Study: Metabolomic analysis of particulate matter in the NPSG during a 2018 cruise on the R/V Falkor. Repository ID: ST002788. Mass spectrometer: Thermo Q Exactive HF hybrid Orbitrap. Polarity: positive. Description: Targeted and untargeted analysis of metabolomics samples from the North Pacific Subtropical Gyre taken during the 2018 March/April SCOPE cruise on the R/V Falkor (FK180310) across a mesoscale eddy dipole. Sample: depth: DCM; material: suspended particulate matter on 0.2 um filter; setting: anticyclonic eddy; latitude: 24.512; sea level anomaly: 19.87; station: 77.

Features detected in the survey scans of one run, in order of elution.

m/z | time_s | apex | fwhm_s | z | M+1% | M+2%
200.128 | 141 | 1.9e5 | 34 | - | - | -
87.056 | 141 | 4.9e4 | 40 | - | - | -
432.259 | 141 | 4.4e4 | 9 | - | - | -
135.097 | 142 | 8.2e4 | 22 | - | - | -
85.029 | 142 | 4.6e4 | 15 | - | - | -
358.222 | 142 | 4.2e4 | 8 | - | - | -
223.169 | 143 | 4.1e4 | 14 | - | - | -
314.185 | 146 | 8.7e4 | 27 | - | - | -
319.195 | 146 | 4.2e4 | 11 | - | - | -
323.147 | 147 | 5.4e4 | 27 | - | - | -
103.087 | 147 | 5.1e4 | 27 | - | - | -
385.221 | 147 | 5.0e4 | 10 | - | - | -
220.154 | 147 | 4.8e4 | 8 | - | - | -
293.136 | 147 | 4.2e4 | 4 | - | - | -
101.071 | 147 | 4.1e4 | 5 | - | - | -
427.231 | 149 | 4.6e4 | 19 | - | - | -
281.174 | 149 | 4.2e4 | 7 | - | - | -
221.154 | 150 | 5.1e4 | 26 | - | - | -
373.094 | 150 | 4.9e4 | 27 | - | - | -
79.022 | 150 | 4.5e4 | 18 | - | - | -
208.939 | 150 | 4.0e4 | 4 | - | - | -
343.211 | 151 | 4.8e4 | 5 | - | - | -
278.196 | 151 | 4.7e4 | 8 | - | - | -
137.107 | 151 | 4.6e4 | 15 | - | - | -
256.155 | 151 | 4.5e4 | 28 | - | - | -
212.136 | 151 | 4.3e4 | 17 | - | - | -
232.118 | 151 | 4.2e4 | 6 | - | - | -
392.265 | 152 | 5.3e4 | 28 | - | - | -
140.079 | 152 | 4.6e4 | 26 | - | - | -
345.190 | 152 | 4.2e4 | 5 | - | - | -
85.029 | 152 | 4.2e4 | 6 | - | - | -
415.195 | 152 | 4.0e4 | 12 | - | - | -
422.275 | 153 | 5.9e4 | 30 | - | - | -
105.044 | 153 | 5.0e4 | 37 | - | - | -
448.254 | 154 | 5.0e4 | 6 | - | - | -
97.040 | 155 | 1.4e5 | 21 | - | - | -
167.093 | 155 | 6.0e4 | 22 | - | - | -
278.211 | 155 | 5.0e4 | 39 | - | - | -
102.034 | 155 | 4.4e4 | 14 | - | - | -
168.096 | 156 | 1.8e5 | 20 | - | - | -
110.069 | 156 | 4.8e4 | 20 | - | - | -
240.123 | 156 | 4.6e4 | 22 | - | - | -
244.118 | 156 | 4.5e4 | 33 | - | - | -
116.119 | 157 | 8.2e4 | 109 | - | - | -
96.045 | 157 | 5.3e4 | 26 | - | - | -
232.191 | 157 | 4.3e4 | 17 | - | - | -
167.154 | 159 | 5.1e4 | 32 | - | - | -
279.158 | 160 | 4.6e4 | 7 | - | - | -
292.212 | 161 | 5.3e4 | 33 | - | - | -
367.173 | 161 | 4.9e4 | 30 | - | - | -
148.097 | 161 | 4.3e4 | 8 | - | - | -
385.221 | 162 | 5.3e4 | 14 | - | - | -
169.069 | 162 | 5.0e4 | 10 | - | - | -
175.039 | 163 | 1.8e5 | 19 | - | - | -
131.075 | 163 | 1.1e5 | 18 | - | - | -
137.133 | 163 | 5.8e4 | 100 | - | - | -
221.154 | 163 | 5.5e4 | 20 | - | - | -
381.189 | 163 | 5.3e4 | 21 | - | - | -
256.155 | 166 | 5.1e4 | 9 | - | - | -
203.092 | 166 | 4.8e4 | 9 | - | - | -
124.112 | 167 | 8.1e4 | 46 | - | - | -
71.050 | 167 | 5.9e4 | 38 | - | - | -
358.222 | 167 | 5.2e4 | 28 | - | - | -
230.175 | 167 | 4.7e4 | 9 | - | - | -
142.123 | 168 | 1.2e5 | 48 | - | - | -
427.231 | 168 | 5.4e4 | 8 | - | - | -
432.259 | 168 | 5.1e4 | 35 | - | - | -
448.255 | 168 | 4.8e4 | 17 | - | - | -
295.115 | 168 | 4.8e4 | 5 | - | - | -
240.142 | 168 | 4.7e4 | 10 | - | - | -
157.122 | 168 | 4.6e4 | 8 | - | - | -
157.170 | 168 | 4.1e4 | 7 | - | - | -
402.249 | 169 | 6.2e4 | 45 | - | - | -
381.231 | 169 | 5.6e4 | 14 | - | - | -
359.168 | 169 | 5.6e4 | 23 | - | - | -
392.265 | 169 | 5.3e4 | 8 | - | - | -
235.132 | 169 | 5.2e4 | 71 | - | - | -
434.275 | 169 | 5.1e4 | 27 | - | - | -
268.155 | 169 | 5.0e4 | 54 | - | - | -
220.154 | 169 | 4.7e4 | 24 | - | - | -
415.195 | 169 | 4.6e4 | 27 | - | - | -
164.107 | 169 | 4.2e4 | 7 | - | - | -
101.071 | 170 | 6.1e4 | 19 | - | - | -
269.100 | 170 | 5.1e4 | 7 | - | - | -
388.233 | 170 | 4.9e4 | 45 | - | - | -
359.206 | 171 | 4.0e4 | 8 | - | - | -
87.056 | 173 | 7.9e4 | 28 | - | - | -
140.079 | 173 | 5.3e4 | 112 | - | - | -
396.223 | 173 | 5.1e4 | 7 | - | - | -
227.201 | 173 | 4.2e4 | 8 | - | - | -
83.086 | 174 | 5.4e4 | 26 | - | - | -
240.123 | 174 | 5.3e4 | 22 | - | - | -
252.109 | 175 | 2.2e5 | 19 | - | - | -
110.072 | 175 | 1.3e5 | 33 | - | - | -
128.071 | 175 | 9.6e4 | 378 | - | - | -
136.062 | 175 | 7.7e4 | 20 | - | - | -
367.173 | 175 | 6.1e4 | 87 | - | - | -
205.122 | 175 | 5.2e4 | 34 | - | - | -
167.154 | 175 | 5.0e4 | 24 | - | - | -
281.174 | 176 | 5.4e4 | 26 | - | - | -
279.158 | 176 | 5.3e4 | 11 | - | - | -
107.050 | 176 | 5.2e4 | 46 | - | - | -
208.939 | 176 | 4.2e4 | 5 | - | - | -
237.911 | 179 | 6.7e4 | 17 | - | - | -
397.184 | 179 | 5.9e4 | 54 | - | - | -
422.275 | 179 | 5.0e4 | 28 | - | - | -
212.136 | 179 | 4.9e4 | 14 | - | - | -
103.956 | 180 | 9.8e4 | 69 | - | - | -
185.154 | 180 | 7.7e4 | 455 | - | - | -
121.966 | 180 | 5.8e4 | 21 | - | - | -
232.118 | 180 | 5.3e4 | 33 | - | - | -
309.168 | 180 | 4.8e4 | 8 | - | - | -
256.155 | 181 | 5.4e4 | 11 | - | - | -
241.003 | 181 | 5.3e4 | 18 | - | - | -
106.066 | 181 | 5.2e4 | 14 | - | - | -
381.189 | 181 | 5.1e4 | 15 | - | - | -
411.989 | 181 | 4.7e4 | 13 | - | - | -
369.227 | 181 | 4.2e4 | 7 | - | - | -
424.254 | 182 | 4.6e4 | 6 | - | - | -
271.190 | 184 | 6.4e4 | 62 | - | - | -
310.310 | 184 | 5.9e4 | 85 | - | - | -
145.986 | 185 | 1.3e5 | 63 | - | - | -
270.134 | 185 | 8.2e4 | 34 | - | - | -
147.984 | 185 | 7.0e4 | 54 | - | - | -
244.191 | 185 | 5.5e4 | 82 | - | - | -
402.883 | 185 | 5.1e4 | 6 | - | - | -
434.275 | 185 | 5.1e4 | 12 | - | - | -
319.195 | 185 | 4.9e4 | 36 | - | - | -
140.107 | 185 | 4.9e4 | 19 | - | - | -
215.164 | 186 | 1.5e5 | 421 | - | - | -
173.081 | 186 | 6.5e4 | 79 | - | - | -
85.077 | 186 | 4.8e4 | 15 | - | - | -
359.206 | 186 | 4.1e4 | 12 | - | - | -
341.104 | 186 | 5.5e4 | 22 | - | - | -
345.191 | 186 | 4.8e4 | 6 | - | - | -
172.133 | 186 | 4.7e4 | 16 | - | - | -
358.222 | 186 | 4.7e4 | 10 | - | - | -
195.081 | 188 | 8.2e4 | 47 | - | - | -
125.079 | 188 | 6.7e4 | 18 | - | - | -
93.045 | 188 | 6.3e4 | 19 | - | - | -
323.147 | 188 | 5.6e4 | 39 | - | - | -
130.958 | 188 | 4.2e4 | 13 | - | - | -
116.071 | 189 | 2.1e5 | 21 | - | - | -
273.095 | 189 | 6.4e4 | 26 | - | - | -
358.880 | 189 | 5.4e4 | 32 | - | - | -
363.221 | 189 | 4.2e4 | 7 | - | - | -
85.029 | 190 | 5.4e4 | 29 | - | - | -
278.212 | 191 | 4.6e4 | 5 | - | - | -
114.559 | 191 | 4.4e4 | 8 | - | - | -
142.086 | 191 | 4.4e4 | 6 | - | - | -
172.091 | 192 | 9.4e4 | 14 | - | - | -
221.154 | 192 | 5.2e4 | 23 | - | - | -
402.883 | 192 | 4.7e4 | 9 | - | - | -
193.086 | 192 | 4.6e4 | 6 | - | - | -
369.227 | 192 | 4.0e4 | 6 | - | - | -
223.169 | 192 | 3.7e4 | 8 | - | - | -
383.153 | 193 | 9.3e4 | 20 | - | - | -
394.207 | 193 | 3.9e4 | 8 | - | - | -
154.080 | 194 | 8.9e4 | 15 | - | - | -
281.174 | 194 | 5.4e4 | 10 | - | - | -
319.195 | 194 | 5.3e4 | 22 | - | - | -
258.170 | 194 | 4.6e4 | 12 | - | - | -
149.060 | 194 | 4.3e4 | 32 | - | - | -
97.102 | 195 | 5.3e4 | 39 | - | - | -
232.191 | 195 | 5.0e4 | 12 | - | - | -
284.295 | 195 | 4.3e4 | 6 | - | - | -
214.065 | 198 | 8.3e4 | 24 | - | - | -
112.051 | 198 | 8.1e4 | 57 | - | - | -
161.005 | 198 | 6.4e4 | 7 | - | - | -
235.132 | 198 | 5.4e4 | 14 | - | - | -
214.108 | 198 | 4.7e4 | 5 | - | - | -
443.226 | 198 | 4.0e4 | 8 | - | - | -
310.186 | 199 | 5.5e4 | 72 | - | - | -
381.189 | 199 | 5.5e4 | 16 | - | - | -
432.259 | 199 | 4.9e4 | 19 | - | - | -
84.056 | 199 | 4.5e4 | 19 | - | - | -
101.071 | 199 | 4.5e4 | 28 | - | - | -
256.155 | 199 | 4.5e4 | 4 | - | - | -
78.956 | 199 | 3.9e4 | 8 | - | - | -
111.067 | 200 | 4.5e4 | 14 | - | - | -
424.255 | 201 | 4.4e4 | 8 | - | - | -
172.116 | 202 | 5.7e4 | 107 | - | - | -
339.179 | 202 | 5.3e4 | 71 | - | - | -
396.223 | 203 | 6.7e4 | 64 | - | - | -
150.085 | 203 | 6.1e4 | 16 | - | - | -
196.091 | 203 | 5.5e4 | 11 | - | - | -
427.231 | 203 | 5.0e4 | 24 | - | - | -
402.249 | 203 | 4.8e4 | 16 | - | - | -
392.264 | 203 | 4.5e4 | 8 | - | - | -
157.170 | 205 | 6.0e4 | 39 | - | - | -
140.107 | 208 | 5.3e4 | 20 | - | - | -
388.233 | 208 | 5.1e4 | 10 | - | - | -
128.107 | 209 | 5.9e4 | 41 | - | - | -
158.027 | 209 | 4.7e4 | 6 | - | - | -
401.216 | 209 | 4.3e4 | 12 | - | - | -
164.101 | 210 | 1.1e5 | 24 | - | - | -
288.217 | 210 | 4.5e4 | 12 | - | - | -
345.191 | 211 | 5.1e4 | 29 | - | - | -
180.088 | 211 | 4.7e4 | 5 | - | - | -
147.984 | 211 | 4.4e4 | 8 | - | - | -
